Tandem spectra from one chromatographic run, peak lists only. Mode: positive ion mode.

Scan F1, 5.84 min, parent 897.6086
50-100%: [703.5788 628.5413]
15-50%: [184.0738 897.6122 830.5758 888.5718]
0-15%: [627.5378 341.3057 342.3114]

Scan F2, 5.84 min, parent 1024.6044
50-100%: [830.5735 703.5788]
15-50%: [1024.5989 184.0736]
0-15%: [628.5408 897.6077 888.5681]

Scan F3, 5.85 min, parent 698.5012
50-100%: [385.3486]
15-50%: [547.4070 681.4626 698.4943 681.4954]
0-15%: [529.3912 413.3314 625.4964 267.2686 367.3421]

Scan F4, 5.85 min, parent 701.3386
50-100%: [385.3474 681.4713]
15-50%: [547.4062 698.5036 698.5516 529.3894 413.3219 184.0727 267.2695 264.2693]

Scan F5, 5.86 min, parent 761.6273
50-100%: [756.5582 184.0743]
0-15%: [703.5764]

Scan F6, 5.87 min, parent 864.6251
50-100%: [806.5732]
15-50%: [830.5744 864.6281 184.0743]

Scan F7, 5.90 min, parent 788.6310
50-100%: [647.5068 768.5582]
0-15%: [184.0738 744.5553 361.2757 788.6301]

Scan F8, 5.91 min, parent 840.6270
50-100%: [782.5723]
15-50%: [840.6239]
0-15%: [184.0736 804.5551 824.5838]

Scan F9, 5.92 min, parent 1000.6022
50-100%: [806.5728]
15-50%: [909.5479 1000.6042 782.5700]
0-15%: [184.0732]

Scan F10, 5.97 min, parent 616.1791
50-100%: [616.1788]
15-50%: [369.3531]
0-15%: [557.1649 161.1318 147.1159 215.1792 498.1502 259.2450 175.1477]

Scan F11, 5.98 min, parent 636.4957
50-100%: [616.1794]
15-50%: [557.1638 636.4958]
0-15%: [369.3525]

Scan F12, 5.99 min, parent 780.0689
50-100%: [751.5768 568.5090 692.5013]
15-50%: [184.0727]
0-15%: [596.4747 720.4700]

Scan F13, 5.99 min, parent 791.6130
50-100%: [791.6042 733.5602]
15-50%: [184.0729 779.6091 780.5545 751.5734]
0-15%: [754.5402 692.5002 779.5404 568.5075]

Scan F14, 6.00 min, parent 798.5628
50-100%: [794.5740 798.5742]
15-50%: [184.0730]

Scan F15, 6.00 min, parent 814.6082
50-100%: [184.0731 806.5729 756.5564]

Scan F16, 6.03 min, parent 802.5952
50-100%: [770.5740 802.5983]
15-50%: [792.5616 603.5400 734.5665 184.0734 627.5374]
0-15%: [217.0188 411.0450 799.5973]

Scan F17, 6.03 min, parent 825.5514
50-100%: [812.5871]
15-50%: [802.5995 627.5378 770.5735 478.3311]
0-15%: [550.3301 629.5152 623.5078 792.5581 618.0073]

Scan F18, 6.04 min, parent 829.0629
50-100%: [645.4884 769.4828]
0-15%: [770.4821 623.5049 646.4937]

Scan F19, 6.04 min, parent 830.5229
50-100%: [828.5554]
15-50%: [645.4865 769.4784 771.4880 647.4931 646.4928 770.4821 184.0728]
0-15%: [623.5059]

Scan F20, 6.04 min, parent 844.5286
50-100%: [832.5888]
15-50%: [184.0737]
0-15%: [844.5295]

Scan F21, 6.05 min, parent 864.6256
50-100%: [806.5732]
0-15%: [864.6280 184.0735 832.5917]

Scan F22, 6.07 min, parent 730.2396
50-100%: [705.5925 184.0727]

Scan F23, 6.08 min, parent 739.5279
50-100%: [739.5284]
15-50%: [730.5952 705.5924]
0-15%: [184.0721 59.0628 729.5916]

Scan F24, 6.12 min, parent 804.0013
50-100%: [184.0736 717.5918]
0-15%: [621.4890 745.4843 783.5788 782.5807]

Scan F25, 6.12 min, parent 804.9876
50-100%: [621.4865 745.4806]
0-15%: [717.5940 599.5020 184.0728 783.5765 146.9812 802.0101]

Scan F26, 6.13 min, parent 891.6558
50-100%: [804.5554]
15-50%: [833.5920 621.4875 745.4819 891.6600]
0-15%: [184.0732]

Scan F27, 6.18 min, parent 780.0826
50-100%: [184.0721 759.5646]
15-50%: [597.4807 760.6000 758.5785 721.5092]
0-15%: [146.9840 759.5955 758.5447]

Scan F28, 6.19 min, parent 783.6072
50-100%: [184.0726]
15-50%: [185.0746 781.0964]
0-15%: [184.8574]

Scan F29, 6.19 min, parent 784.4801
50-100%: [184.0731]
15-50%: [185.0759]
0-15%: [186.0777 782.0991]

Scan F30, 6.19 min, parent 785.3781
50-100%: [184.0736]
15-50%: [185.0766 186.0778]

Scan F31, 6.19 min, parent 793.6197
50-100%: [785.5820]
15-50%: [184.0733 784.5784]
0-15%: [185.0764 186.0779]

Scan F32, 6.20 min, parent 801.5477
50-100%: [785.5787 793.6000]
15-50%: [184.0733]
0-15%: [784.5769]

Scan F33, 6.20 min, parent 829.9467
50-100%: [785.5804 793.6088]
15-50%: [784.5875]
0-15%: [184.0733 526.3271 478.3300]

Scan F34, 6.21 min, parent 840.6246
50-100%: [833.5917 782.5720]
15-50%: [184.0733 840.6213]

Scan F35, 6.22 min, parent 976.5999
50-100%: [782.5716]
0-15%: [833.5916 976.6023 184.0728 840.6259]

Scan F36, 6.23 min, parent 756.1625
50-100%: [184.0731]

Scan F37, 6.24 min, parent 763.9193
50-100%: [184.0738 186.0775]
15-50%: [185.0767 761.5789 623.5018]
0-15%: [187.0808 579.5360 760.1664 756.5560]

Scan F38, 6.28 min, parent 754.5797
50-100%: [746.5694 754.5747]
15-50%: [184.0734]
0-15%: [582.5439]

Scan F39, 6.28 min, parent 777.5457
50-100%: [754.5746 746.5688]
15-50%: [582.5432 184.0730]
0-15%: [580.5402 581.5448]

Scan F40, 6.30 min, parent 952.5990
50-100%: [758.5688 805.6230]
15-50%: [952.6011 184.0734]

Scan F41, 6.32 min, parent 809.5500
50-100%: [184.0747]
15-50%: [185.0769 807.0314]
0-15%: [806.5734]

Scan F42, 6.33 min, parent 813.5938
50-100%: [811.5975]
15-50%: [184.0752 813.6050]
0-15%: [185.0784 186.0798]

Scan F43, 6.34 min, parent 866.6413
50-100%: [808.5880]
15-50%: [858.6056 866.6396 184.0751]

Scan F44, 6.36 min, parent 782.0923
50-100%: [184.0742 579.5364]
15-50%: [599.5046]
0-15%: [740.5276 780.1000]

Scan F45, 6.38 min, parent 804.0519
50-100%: [790.5768]
15-50%: [649.5180 184.0737]

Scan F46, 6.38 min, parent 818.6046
50-100%: [818.5941]
15-50%: [760.5765 790.5762]
0-15%: [184.0738 804.5575 806.5694 759.4962 635.5004 803.6021 677.5431]

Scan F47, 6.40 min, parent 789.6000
50-100%: [575.5046 716.5267 789.6050]
0-15%: [184.0738 648.5038]

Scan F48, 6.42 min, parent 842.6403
50-100%: [784.5877]
15-50%: [820.5887 842.6393 184.0741]

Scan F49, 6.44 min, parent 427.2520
50-100%: [195.0365]
15-50%: [371.0540 427.2547]
0-15%: [389.0623]

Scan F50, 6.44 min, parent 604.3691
50-100%: [195.0363 427.2523]
15-50%: [371.0532]
0-15%: [389.0632 214.9886 329.0118 229.0018 569.3324 197.0141 427.3613]

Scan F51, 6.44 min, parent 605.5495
50-100%: [575.3056 427.2533]
15-50%: [605.5526 195.0369 371.0550]
0-15%: [117.0111 428.2530 347.1758 441.2968 229.0026]

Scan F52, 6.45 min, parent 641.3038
50-100%: [605.3153]
15-50%: [575.3068]
0-15%: [427.2522 641.3045 605.5511]

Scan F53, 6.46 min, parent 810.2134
50-100%: [184.0743]
15-50%: [185.0769]
0-15%: [186.0786 808.0318]

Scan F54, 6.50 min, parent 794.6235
50-100%: [772.5895]
15-50%: [184.0740]
0-15%: [736.5754 735.4996 185.0766 611.5026]

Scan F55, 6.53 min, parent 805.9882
50-100%: [792.5941]
15-50%: [734.5708 184.0735]
0-15%: [651.5350]

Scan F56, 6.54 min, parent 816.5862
50-100%: [816.5936]
15-50%: [792.5947 758.5718 805.5944 184.0733]
0-15%: [734.5726 806.5760 675.5355 746.4924 622.4945]

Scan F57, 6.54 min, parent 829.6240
50-100%: [829.6235 816.5924]
15-50%: [758.5733 770.5488]
0-15%: [646.5538 184.0730 792.5963 805.6129]

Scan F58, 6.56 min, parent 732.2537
50-100%: [184.0733]
0-15%: [185.0761]

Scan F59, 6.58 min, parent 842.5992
50-100%: [784.5886 818.6082]
15-50%: [184.0736 760.5877]

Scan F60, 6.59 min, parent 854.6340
50-100%: [784.5838]
15-50%: [796.5821 842.6169 818.6090 184.0734]

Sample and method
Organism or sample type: Mus musculus
Run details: time: 10.5 months of age; material: plasma; method: QTOF positive mode; treatment: western diet (maternal)
Data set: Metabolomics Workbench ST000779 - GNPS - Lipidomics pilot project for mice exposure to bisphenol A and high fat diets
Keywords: Metabolomics Workbench, ST000779, MS analysis
Repository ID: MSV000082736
